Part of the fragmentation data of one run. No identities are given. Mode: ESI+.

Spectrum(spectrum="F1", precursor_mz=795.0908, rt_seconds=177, peaks=[(478.0650,3),(502.0552,6),(504.9847,3),(520.0427,10),(530.0088,17),(531.0082,6),(546.0422,6),(547.9904,100),(548.9674,17),(632.8687,3)])

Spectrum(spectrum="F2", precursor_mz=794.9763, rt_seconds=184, peaks=[(478.0156,4),(491.0741,3),(502.0398,8),(520.0710,7),(530.0279,21),(530.9891,4),(545.9781,4),(546.9751,5),(548.0161,100),(548.9760,24)])

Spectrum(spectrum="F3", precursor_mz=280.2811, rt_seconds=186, peaks=[(159.0936,26),(161.0583,39),(176.0710,26),(177.0339,43),(179.0560,30),(187.0567,69),(202.0459,48),(205.0181,65),(208.0924,100),(248.0075,31)])

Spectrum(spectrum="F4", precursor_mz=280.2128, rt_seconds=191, peaks=[(161.0818,27),(176.0479,18),(177.0406,23),(179.0475,24),(187.0189,57),(202.0084,23),(205.0684,33),(208.0484,100),(209.0510,18),(247.9860,28)])

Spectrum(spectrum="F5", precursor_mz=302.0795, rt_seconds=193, peaks=[(199.1467,25),(223.1382,36),(246.2101,26),(262.1785,21),(271.9808,100),(278.7525,22),(283.0633,39),(283.2707,42),(284.0153,49),(285.0863,45)])

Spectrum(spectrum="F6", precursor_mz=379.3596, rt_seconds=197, peaks=[(149.1468,37),(332.1492,28),(333.0688,34),(334.0455,34),(338.9282,27),(346.8784,41),(361.1320,100),(362.0184,56),(363.2191,32),(367.0200,24)])

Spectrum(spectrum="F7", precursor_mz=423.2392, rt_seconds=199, peaks=[(322.1902,38),(331.9594,40),(363.1398,38),(383.9281,58),(387.1783,34),(396.4624,43),(403.2701,50),(405.0449,86),(406.9600,100),(407.2259,59)])

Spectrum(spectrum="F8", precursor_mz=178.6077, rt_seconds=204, peaks=[(111.0216,15),(131.0262,100),(135.0384,51),(142.9906,21),(149.0343,23),(158.9315,63),(159.1506,67),(176.9886,6)])

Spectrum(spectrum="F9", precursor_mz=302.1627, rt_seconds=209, peaks=[(227.0203,4),(228.0713,8),(243.0296,2),(254.0781,6),(255.0657,3),(269.9753,11),(271.0719,26),(272.0251,100),(272.9911,5),(283.0346,10)])

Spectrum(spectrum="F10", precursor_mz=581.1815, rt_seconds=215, peaks=[(254.0197,9),(271.0364,10),(272.0155,17),(273.0701,5),(301.1264,3),(302.0253,100),(303.0210,18),(421.1796,2),(489.9036,3),(563.1285,2)])

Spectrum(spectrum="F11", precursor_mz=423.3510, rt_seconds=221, peaks=[(364.8293,50),(365.1173,32),(379.1994,100),(387.3283,31),(395.0675,34),(404.0899,62),(404.8912,36),(405.1793,58),(405.4737,44),(406.1125,85)])

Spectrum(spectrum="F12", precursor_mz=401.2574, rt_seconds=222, peaks=[(133.0833,100),(145.0308,59),(177.0308,30),(189.0831,35),(195.0878,37),(207.0810,33),(251.1101,47),(295.1264,38),(313.1589,33),(357.1126,43)])

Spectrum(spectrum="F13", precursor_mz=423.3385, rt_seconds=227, peaks=[(348.1156,24),(350.9883,34),(361.1562,25),(376.1747,31),(379.1155,60),(391.9474,28),(397.9332,28),(404.1077,59),(405.1843,100),(405.9778,38)])

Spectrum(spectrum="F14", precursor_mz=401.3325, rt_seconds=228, peaks=[(133.0893,100),(145.0698,64),(177.0405,52),(189.0340,35),(195.0957,66),(251.0774,52),(294.9779,47),(313.1181,31),(357.1156,54),(383.1047,34)])

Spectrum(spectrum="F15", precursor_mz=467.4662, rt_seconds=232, peaks=[(157.0268,52),(256.8969,23),(272.1308,20),(334.0229,100),(423.1563,68),(424.1781,18),(448.8786,18),(449.1534,18),(455.6784,14),(456.9905,16)])

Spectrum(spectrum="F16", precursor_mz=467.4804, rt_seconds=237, peaks=[(312.0219,17),(335.0529,27),(361.1155,19),(405.1196,30),(423.2155,100),(438.0450,21),(441.1781,34),(443.8351,24),(448.2270,33),(450.0479,27)])

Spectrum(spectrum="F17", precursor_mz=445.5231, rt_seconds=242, peaks=[(133.0613,100),(177.0250,71),(215.1129,52),(239.1203,61),(251.0887,44),(295.1451,45),(357.1893,44),(401.1417,71),(427.1650,44),(429.1520,38)])

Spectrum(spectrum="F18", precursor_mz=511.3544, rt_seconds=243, peaks=[(405.1269,4),(423.1830,7),(449.1664,4),(467.2051,27),(468.2064,4),(489.2567,12),(490.2164,64),(491.2109,100),(492.2073,22),(493.1531,7)])

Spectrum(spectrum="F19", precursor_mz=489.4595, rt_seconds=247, peaks=[(177.0560,81),(189.0169,58),(239.0979,52),(251.0667,44),(283.1445,51),(295.1232,69),(401.1997,100),(427.1628,29),(445.1557,79),(471.1016,46)])

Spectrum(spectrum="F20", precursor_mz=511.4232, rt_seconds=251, peaks=[(290.9593,47),(361.0856,55),(405.2097,34),(420.9928,45),(467.1727,100),(468.1580,44),(479.9594,35),(492.2364,80),(493.1600,39),(494.1075,35)])

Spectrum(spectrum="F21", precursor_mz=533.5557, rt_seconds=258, peaks=[(177.0677,56),(189.0681,34),(215.0615,48),(221.1002,52),(239.0530,68),(339.1137,51),(383.2157,42),(445.1970,56),(489.2650,100),(515.1865,45)])

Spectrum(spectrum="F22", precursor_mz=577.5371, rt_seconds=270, peaks=[(177.0757,98),(189.1337,61),(215.0475,64),(221.0461,67),(239.0526,98),(251.1275,46),(327.1586,59),(489.1922,100),(515.0989,46),(533.2677,71)])

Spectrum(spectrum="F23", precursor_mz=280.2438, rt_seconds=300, peaks=[(159.1236,19),(161.1049,9),(177.0601,35),(189.0418,12),(192.0154,35),(204.0175,20),(205.0308,100),(249.0902,12),(261.0922,10),(262.0735,34)])

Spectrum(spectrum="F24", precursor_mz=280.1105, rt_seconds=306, peaks=[(146.0751,30),(191.9811,37),(203.9814,35),(205.0526,100),(207.0085,30),(232.0619,30),(243.0507,49),(260.0325,41),(261.0167,51),(262.0031,60)])

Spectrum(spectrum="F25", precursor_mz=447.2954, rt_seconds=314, peaks=[(209.1443,28),(210.1402,5),(237.1378,100),(238.1089,15),(265.1218,31),(266.1547,5),(411.1416,10),(412.1913,4),(429.1664,24),(436.6981,5)])

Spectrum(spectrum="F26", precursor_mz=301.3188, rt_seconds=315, peaks=[(217.0474,18),(228.9648,14),(237.1386,13),(241.1140,28),(255.0190,19),(259.0596,100),(265.1574,15),(281.1431,13),(283.1022,72),(284.1339,21)])

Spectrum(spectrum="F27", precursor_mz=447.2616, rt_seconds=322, peaks=[(209.1664,32),(237.1056,100),(238.1269,12),(265.1107,18),(411.0965,18),(413.1064,9),(428.2031,16),(429.1613,55),(430.1707,24),(431.0921,16)])

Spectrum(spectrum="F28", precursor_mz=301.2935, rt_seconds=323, peaks=[(213.0343,17),(217.1147,11),(239.0485,12),(241.0742,25),(255.0808,21),(257.0461,12),(259.1090,100),(281.1826,14),(283.1276,54),(283.9955,11)])

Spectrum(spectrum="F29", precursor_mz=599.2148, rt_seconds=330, peaks=[(368.8680,64),(512.9850,57),(536.1611,51),(551.9421,51),(555.3627,62),(561.8743,51),(580.1176,80),(581.1853,100),(581.8815,64),(582.1016,66)])

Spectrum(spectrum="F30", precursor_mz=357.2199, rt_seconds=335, peaks=[(245.1508,5),(277.2564,4),(295.0900,13),(312.2952,7),(319.1371,9),(322.2567,4),(337.1210,100),(338.1329,26),(339.0830,10),(340.0921,11)])

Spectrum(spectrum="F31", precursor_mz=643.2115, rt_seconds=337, peaks=[(357.0277,64),(580.1154,50),(599.2057,97),(606.9293,62),(623.0593,100),(624.0127,83),(624.2500,82),(624.9997,59),(625.2103,93),(626.1240,47)])

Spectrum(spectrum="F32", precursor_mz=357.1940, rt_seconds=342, peaks=[(225.1947,12),(269.0519,39),(270.0899,10),(309.1423,9),(311.1550,13),(319.0689,14),(337.1559,100),(338.1431,24),(339.1140,47),(340.1158,10)])

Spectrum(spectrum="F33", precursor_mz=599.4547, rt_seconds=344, peaks=[(336.0438,67),(481.1013,45),(524.9476,44),(536.1010,43),(552.8855,42),(565.9930,42),(580.0903,100),(581.2085,81),(582.0710,86),(583.1529,43)])

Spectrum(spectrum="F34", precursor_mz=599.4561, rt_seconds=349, peaks=[(311.1037,100),(312.0362,37),(351.0762,25),(537.1810,8),(555.2199,19),(563.1095,10),(580.1109,38),(581.1855,17),(581.9918,16),(583.6738,9)])

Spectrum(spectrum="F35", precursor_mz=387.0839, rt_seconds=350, peaks=[(295.1286,11),(309.0305,11),(325.2317,13),(327.1164,18),(341.1492,13),(351.1410,21),(367.1482,56),(368.1003,16),(369.0999,100),(370.1355,15)])

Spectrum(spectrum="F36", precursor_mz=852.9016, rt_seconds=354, peaks=[(380.3379,3),(398.3388,22),(399.3362,7),(560.3580,3),(561.3826,3),(706.4301,100),(706.6987,3),(707.4008,51),(708.3950,12)])

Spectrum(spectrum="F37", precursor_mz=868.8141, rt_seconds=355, peaks=[(398.3109,53),(399.3110,9),(451.0713,10),(706.4104,100),(707.3523,42),(708.3869,9),(722.4214,95),(723.3853,39),(724.3791,10),(850.3806,11)])

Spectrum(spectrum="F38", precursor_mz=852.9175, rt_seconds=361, peaks=[(380.3680,3),(398.3069,19),(399.3324,5),(423.2104,12),(451.1258,3),(453.1853,3),(560.3351,4),(706.4084,100),(707.4028,36),(708.4135,14)])

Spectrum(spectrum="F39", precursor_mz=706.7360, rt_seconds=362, peaks=[(366.3167,4),(380.2723,8),(382.3095,4),(398.2893,54),(399.3169,8),(443.1190,8),(560.3396,100),(561.3522,38),(686.9517,5),(688.2122,5)])

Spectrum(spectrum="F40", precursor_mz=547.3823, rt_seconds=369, peaks=[(232.9384,9),(292.9751,8),(294.9757,5),(359.9723,23),(362.0158,10),(420.0084,100),(421.0352,16),(422.0257,34),(460.0630,13),(462.0359,4)])

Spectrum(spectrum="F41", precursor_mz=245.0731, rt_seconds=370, peaks=[(161.1115,12),(173.0619,49),(183.1255,15),(187.1385,11),(199.1373,49),(201.1090,93),(209.0775,65),(215.0832,35),(225.0820,39),(227.0965,100)])

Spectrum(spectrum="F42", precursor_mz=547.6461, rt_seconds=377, peaks=[(232.9276,7),(234.9332,5),(292.9975,6),(360.0276,21),(361.9696,11),(420.0265,100),(421.0439,21),(422.0295,39),(460.0443,12),(462.0363,4)])

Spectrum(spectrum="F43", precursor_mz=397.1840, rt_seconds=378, peaks=[(301.1017,44),(315.1584,21),(319.1376,33),(331.1309,37),(343.1238,35),(351.1279,15),(361.1413,22),(377.1494,59),(379.1432,100),(380.1045,20)])

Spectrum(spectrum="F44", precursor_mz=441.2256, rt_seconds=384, peaks=[(337.1252,17),(339.1203,13),(379.1049,12),(395.1433,21),(411.1471,10),(421.1140,53),(422.2232,22),(423.1627,100),(424.1918,24),(425.1931,29)])

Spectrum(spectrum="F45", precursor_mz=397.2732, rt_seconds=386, peaks=[(301.0809,13),(319.1852,14),(333.1343,17),(337.1625,15),(351.1550,48),(361.1695,30),(367.1608,12),(377.1519,33),(378.1176,16),(379.1201,100)])

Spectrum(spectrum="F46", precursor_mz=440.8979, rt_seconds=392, peaks=[(295.1664,13),(337.0722,16),(379.1219,14),(395.0944,19),(397.1560,13),(405.1328,13),(421.1418,100),(422.2229,28),(423.1765,78),(424.1291,26)])

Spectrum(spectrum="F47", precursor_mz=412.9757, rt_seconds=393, peaks=[(337.0750,6),(339.1190,12),(351.1146,7),(355.1389,11),(369.1636,10),(377.1318,9),(393.1573,25),(394.1473,8),(395.1278,100),(396.1143,13)])

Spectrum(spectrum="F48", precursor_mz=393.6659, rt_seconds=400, peaks=[(293.0563,100),(307.1160,20),(321.1152,17),(335.1098,27),(337.0962,16),(349.2622,14),(375.1334,25),(377.1698,53),(378.1104,84),(379.0808,15)])

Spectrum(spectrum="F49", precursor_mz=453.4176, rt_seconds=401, peaks=[(285.1359,100),(321.1021,20),(377.1520,58),(395.1055,98),(396.1047,24),(417.2065,20),(433.1691,17),(435.1997,83),(436.1396,19),(437.1332,17)])

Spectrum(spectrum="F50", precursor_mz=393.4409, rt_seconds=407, peaks=[(175.0682,7),(241.0658,6),(293.0341,7),(309.0964,7),(317.1166,8),(335.1791,11),(375.1629,33),(376.1500,16),(377.0858,100),(378.0932,18)])

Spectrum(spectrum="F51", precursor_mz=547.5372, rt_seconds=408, peaks=[(232.9469,4),(292.9092,7),(341.9639,4),(360.0096,35),(361.0120,7),(362.0077,15),(420.0258,100),(421.0185,19),(421.9946,32),(487.0440,7)])

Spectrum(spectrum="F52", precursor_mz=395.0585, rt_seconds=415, peaks=[(291.1192,20),(331.1793,22),(335.1066,24),(337.1454,24),(349.1563,27),(359.1345,33),(367.1867,21),(375.2231,21),(377.1609,100),(378.0737,32)])

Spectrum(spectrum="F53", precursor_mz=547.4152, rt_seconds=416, peaks=[(299.9754,6),(360.0070,37),(361.0079,8),(362.0433,13),(402.0977,6),(419.9861,100),(421.0086,14),(422.0595,29),(459.9974,6),(487.1031,14)])

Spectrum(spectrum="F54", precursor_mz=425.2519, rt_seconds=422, peaks=[(267.0743,5),(268.0851,4),(281.1196,24),(282.1258,5),(324.1716,3),(325.1543,10),(363.1918,7),(407.1818,100),(408.1628,22),(409.1738,6)])

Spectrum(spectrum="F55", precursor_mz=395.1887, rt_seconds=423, peaks=[(243.0942,22),(289.1050,24),(317.1128,26),(335.1219,40),(337.1457,28),(349.1660,59),(359.1427,31),(375.1867,58),(377.1600,100),(378.1971,27)])

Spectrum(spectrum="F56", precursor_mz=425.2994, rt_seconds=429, peaks=[(267.1114,9),(269.1075,7),(281.1469,11),(285.0945,9),(363.1251,8),(379.1754,21),(405.1586,29),(406.2160,21),(407.1705,100),(408.1755,35)])

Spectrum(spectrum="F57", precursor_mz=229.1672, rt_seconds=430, peaks=[(157.0615,5),(157.1839,2),(159.0961,3),(169.1100,17),(170.9347,4),(183.1020,13),(187.0728,36),(196.0623,4),(209.1348,10),(211.1143,100)])

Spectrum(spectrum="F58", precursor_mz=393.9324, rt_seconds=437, peaks=[(287.1493,9),(315.1710,6),(329.1705,10),(333.1752,14),(347.1652,31),(357.1405,19),(358.1786,7),(375.1408,100),(376.1319,23),(377.1439,10)])

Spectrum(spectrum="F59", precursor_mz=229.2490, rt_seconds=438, peaks=[(147.0187,12),(159.0647,12),(169.1047,39),(175.1103,24),(183.0707,18),(185.1498,24),(187.1407,41),(196.1560,25),(209.1311,66),(211.1623,100)])

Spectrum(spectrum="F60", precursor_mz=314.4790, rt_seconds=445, peaks=[(121.1041,2),(233.2466,7),(250.2269,66),(251.2155,10),(268.2343,100),(269.2648,24),(270.2256,6),(296.2202,92),(297.1607,15),(297.3040,6)])

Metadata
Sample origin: Fungi
Instrument: amaZon X
Preparation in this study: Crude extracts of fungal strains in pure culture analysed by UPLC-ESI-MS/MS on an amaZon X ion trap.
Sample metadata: setting: root endosphere isolate; material: crude extract of pure fungal culture; method: UPLC-ESI-MS/MS, amaZon X
Study: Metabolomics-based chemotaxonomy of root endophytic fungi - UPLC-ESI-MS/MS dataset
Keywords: Endophytes, Fungi
